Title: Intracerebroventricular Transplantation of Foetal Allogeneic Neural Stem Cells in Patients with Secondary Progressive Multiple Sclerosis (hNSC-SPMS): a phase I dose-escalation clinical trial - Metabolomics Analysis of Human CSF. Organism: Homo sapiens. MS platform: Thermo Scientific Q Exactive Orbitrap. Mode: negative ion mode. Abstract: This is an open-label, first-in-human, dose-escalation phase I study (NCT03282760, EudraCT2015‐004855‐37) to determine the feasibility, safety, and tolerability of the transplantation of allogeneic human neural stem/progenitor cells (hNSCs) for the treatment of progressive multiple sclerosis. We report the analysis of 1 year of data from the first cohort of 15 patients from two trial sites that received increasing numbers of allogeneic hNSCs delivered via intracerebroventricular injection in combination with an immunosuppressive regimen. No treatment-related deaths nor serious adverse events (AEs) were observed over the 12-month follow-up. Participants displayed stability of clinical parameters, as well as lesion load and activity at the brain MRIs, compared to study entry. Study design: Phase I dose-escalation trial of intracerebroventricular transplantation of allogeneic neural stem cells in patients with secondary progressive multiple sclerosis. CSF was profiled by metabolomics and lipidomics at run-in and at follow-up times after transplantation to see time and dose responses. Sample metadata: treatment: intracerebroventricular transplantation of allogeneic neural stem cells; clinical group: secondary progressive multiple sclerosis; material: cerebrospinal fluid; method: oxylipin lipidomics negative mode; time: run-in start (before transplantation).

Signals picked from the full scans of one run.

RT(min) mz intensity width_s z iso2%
0.37 148.0507 3.5e5 14 - -
0.54 288.9369 6.2e5 3 - -
0.55 304.9091 4.3e5 4 1 27
0.55 275.9063 7.1e5 4 - -
0.55 156.9985 6.7e5 4 1 15
0.55 262.9304 3.9e5 3 1 57
0.56 272.9593 6.6e6 4 1 27
0.56 130.9825 2.1e6 5 1 16
0.56 386.9398 1.2e6 3 1 39
0.56 270.9801 6.3e5 3 1 26
0.56 148.9488 3.4e5 4 1 42
0.57 244.9640 1.3e6 4 1 28
0.58 158.9776 6.5e6 5 1 14
0.58 340.9466 4.1e5 1 1 29
0.58 408.9340 1.0e6 2 1 23
0.58 476.9214 5.5e5 1 1 -
0.58 544.9089 5.4e5 1 1 -
0.58 612.8963 5.3e5 1 1 34
0.59 226.9656 5.4e6 3 1 14
0.59 680.8837 4.0e5 2 1 29
0.59 362.9410 6.4e6 2 1 12
0.59 294.9534 4.6e6 2 1 13
0.59 566.9032 2.1e6 2 1 17
0.59 430.9282 2.0e6 2 1 13
0.59 634.8908 1.9e6 2 1 15
0.59 498.9159 1.7e6 2 1 15
0.59 702.8784 1.4e6 2 1 18
0.59 770.8659 1.0e6 2 - -
0.59 394.8907 5.1e5 2 - -
0.59 360.9742 3.6e5 2 - -
0.60 316.9478 1.6e7 2 1 2
0.60 248.9603 1.6e7 2 1 1
0.60 452.9228 1.2e7 1 1 3
0.60 520.9100 1.1e7 1 1 4
0.60 384.9353 1.1e7 2 1 -
0.60 588.8977 1.1e7 1 1 4
0.60 656.8853 7.0e6 1 1 -
0.60 724.8729 5.5e6 1 1 5
0.60 792.8604 3.8e6 1 1 -
0.60 604.8718 4.8e5 1 - -
0.60 536.8842 4.5e5 1 - -
0.60 672.8592 4.0e5 1 - -
0.60 740.8468 3.5e5 1 - -
0.61 112.9843 1.3e7 2 1 -
0.61 180.9722 4.3e6 2 1 -
0.61 758.8671 6.6e5 1 - -
0.61 306.9192 5.5e6 1 - -
0.61 238.9314 4.5e6 1 - -
0.61 374.9065 2.9e6 1 - -
0.61 442.8940 2.8e6 1 - -
0.61 578.8690 2.4e6 1 - -
0.61 308.9163 1.7e6 1 - -
0.61 240.9286 1.5e6 1 - -
0.61 352.9122 1.0e6 1 - -
0.61 354.9093 4.3e5 1 - -
0.62 296.8903 2.9e6 2 - -
0.62 216.9367 8.9e5 3 - -
0.62 170.9433 8.4e5 3 - -
0.62 284.9247 6.5e5 2 - -
0.62 422.8366 6.4e5 2 - -
0.62 550.7795 6.2e5 1 - -
0.62 424.8336 6.0e5 2 - -
0.62 608.7384 5.7e5 2 - -
0.62 548.7827 5.1e5 1 - -
0.62 610.7335 3.9e5 2 - -
0.62 606.7414 3.7e5 1 - -
0.62 342.8833 3.4e5 1 - -
0.62 228.9026 2.4e6 2 - -
0.62 230.8996 1.5e6 3 - -
0.62 356.8461 9.2e5 2 - -
0.62 354.8491 9.1e5 2 - -
0.62 482.7922 8.5e5 2 - -
0.62 540.7508 7.4e5 2 - -
0.62 480.7952 6.9e5 2 - -
0.62 598.7096 6.9e5 2 - -
0.62 600.7065 5.3e5 2 - -
0.62 542.7480 5.3e5 2 - -
0.62 538.7538 4.7e5 2 - -
0.62 484.7892 4.3e5 2 - -
0.62 666.6973 4.0e5 2 - -
0.63 234.8591 4.2e5 3 - -
0.63 534.7158 3.8e5 2 - -
0.63 270.9922 3.7e5 2 - -
0.63 596.7125 3.6e5 2 - -
0.63 288.8587 4.5e6 3 1 32
0.63 286.8616 4.4e6 3 - -
0.63 220.8707 3.3e6 8 - -
0.63 102.9554 3.1e6 4 - -
0.63 157.0108 2.1e6 2 - -
0.63 346.8172 1.6e6 3 - -
0.63 148.9487 1.4e6 4 1 44
0.63 344.8202 1.3e6 3 - -
0.63 104.9525 1.3e6 4 - -
0.63 472.7632 1.2e6 3 - -
0.63 530.7218 1.1e6 3 - -
0.63 588.6807 1.0e6 2 - -
0.63 590.6776 9.8e5 2 - -
0.63 532.7188 8.6e5 2 - -
0.63 162.9115 8.3e5 8 - -
0.63 474.7601 8.0e5 3 - -
0.63 470.7662 8.0e5 3 - -
0.63 414.8047 6.9e5 2 - -
0.63 648.6366 6.5e5 2 - -
0.63 332.8848 6.4e5 3 - -
0.63 330.8878 6.2e5 3 - -
0.63 528.7250 5.9e5 2 - -
0.63 412.8077 5.3e5 3 - -
0.63 592.6745 5.1e5 2 - -
0.63 416.8018 4.1e5 2 - -
0.63 650.6335 4.0e5 3 - -
0.63 203.0041 4.0e5 3 - -
0.63 156.9983 3.9e5 3 - -
0.63 272.9292 3.8e5 2 - -
0.63 340.9166 3.7e5 2 - -
0.63 706.5954 3.5e5 3 - -
0.64 218.8736 3.4e6 8 - -
0.64 580.6489 1.8e6 4 - -
0.64 578.6518 1.6e6 7 - -
0.64 522.6900 1.6e6 4 - -
0.64 160.9144 1.2e6 8 - -
0.64 460.7376 1.1e6 4 - -
0.64 404.7758 1.1e6 4 - -
0.64 222.8678 1.1e6 4 - -
0.64 638.6076 8.6e5 7 - -
0.64 524.6870 8.4e5 8 - -
0.64 348.8142 7.9e5 3 - -
0.64 406.7728 7.1e5 4 - -
0.64 402.7788 7.0e5 3 - -
0.64 646.6396 6.1e5 2 - -
0.64 584.6431 5.0e5 3 - -
0.64 586.6835 4.8e5 2 - -
0.64 171.0266 4.4e5 2 - -
0.64 698.5636 4.3e5 4 - -
0.64 278.8297 1.2e7 8 1 47
0.64 276.8326 9.3e6 7 - -
0.64 462.7346 2.1e6 4 - -
0.64 520.6930 1.8e6 4 - -
0.64 464.7313 1.7e6 8 - -
0.64 282.8239 1.3e6 7 - -
0.64 582.6459 1.2e6 4 - -
0.64 518.6959 8.0e5 7 - -
0.64 636.6108 7.4e5 4 - -
0.64 466.7282 7.3e5 4 - -
0.64 640.6046 6.6e5 4 - -
0.64 576.6545 6.4e5 4 - -
0.64 696.5664 4.6e5 8 - -
0.64 215.0527 3.9e5 2 - -
0.65 336.7885 2.8e6 7 - -
0.65 376.8962 3.3e5 7 - -
0.65 686.5379 9.4e5 6 1 -
0.65 378.8935 4.2e5 7 - -
0.65 576.6115 3.8e5 6 - -
0.66 512.6612 3.3e6 6 - -
0.66 203.0200 1.2e6 8 - -
0.66 630.5759 1.2e6 6 - -
0.66 574.6142 1.1e6 6 - -
0.66 566.6258 8.9e5 6 - -
0.66 570.6200 3.2e6 7 - -
0.66 456.6998 2.0e6 6 - -
0.66 338.7853 1.8e6 7 - -
0.66 334.7915 1.7e6 7 - -
0.66 140.9169 1.7e6 6 - -
0.66 628.5788 1.4e6 6 - -
0.66 499.0899 1.3e6 8 - -
0.66 508.6670 1.1e6 7 - -
0.66 571.1116 1.0e6 8 1 65
0.66 398.7410 6.7e5 7 - -
0.66 340.7824 6.0e5 7 - -
0.66 436.8521 5.4e5 6 - -
0.66 124.9901 5.3e5 8 - -
0.66 470.6760 4.4e5 6 - -
0.66 205.0170 3.9e5 8 - -
0.66 746.4941 3.8e5 6 - -
0.66 496.8078 3.6e5 6 - -
0.66 554.7664 3.5e5 6 - -
0.66 318.9376 3.3e5 7 - -
0.67 394.7469 2.1e6 6 - -
0.67 514.6582 2.0e6 6 - -
0.67 450.7087 1.8e6 6 - -
0.67 790.4292 1.4e6 5 - -
0.67 688.5347 8.5e5 6 - -
0.67 574.5682 8.4e5 5 - -
0.67 508.6239 8.3e5 5 - -
0.67 390.7095 7.9e5 4 - -
0.67 738.4603 6.5e5 4 - -
0.67 632.5727 6.5e5 6 - -
0.67 684.5416 5.6e5 6 - -
0.67 690.5315 5.1e5 6 - -
0.67 589.5706 4.9e5 4 - -
0.67 645.1306 4.7e5 6 1 63
0.67 528.6347 4.1e5 6 - -
0.67 468.6789 4.1e5 5 - -
0.67 588.5916 3.5e5 6 - -
0.67 652.5443 3.5e5 4 - -
0.68 268.8010 4.9e7 5 - -
0.68 270.7980 3.2e7 5 - -
0.68 266.8039 3.2e7 5 - -
0.68 152.8826 1.1e7 6 - -
0.68 272.7951 1.0e7 5 - -
0.68 326.7596 1.0e7 5 - -
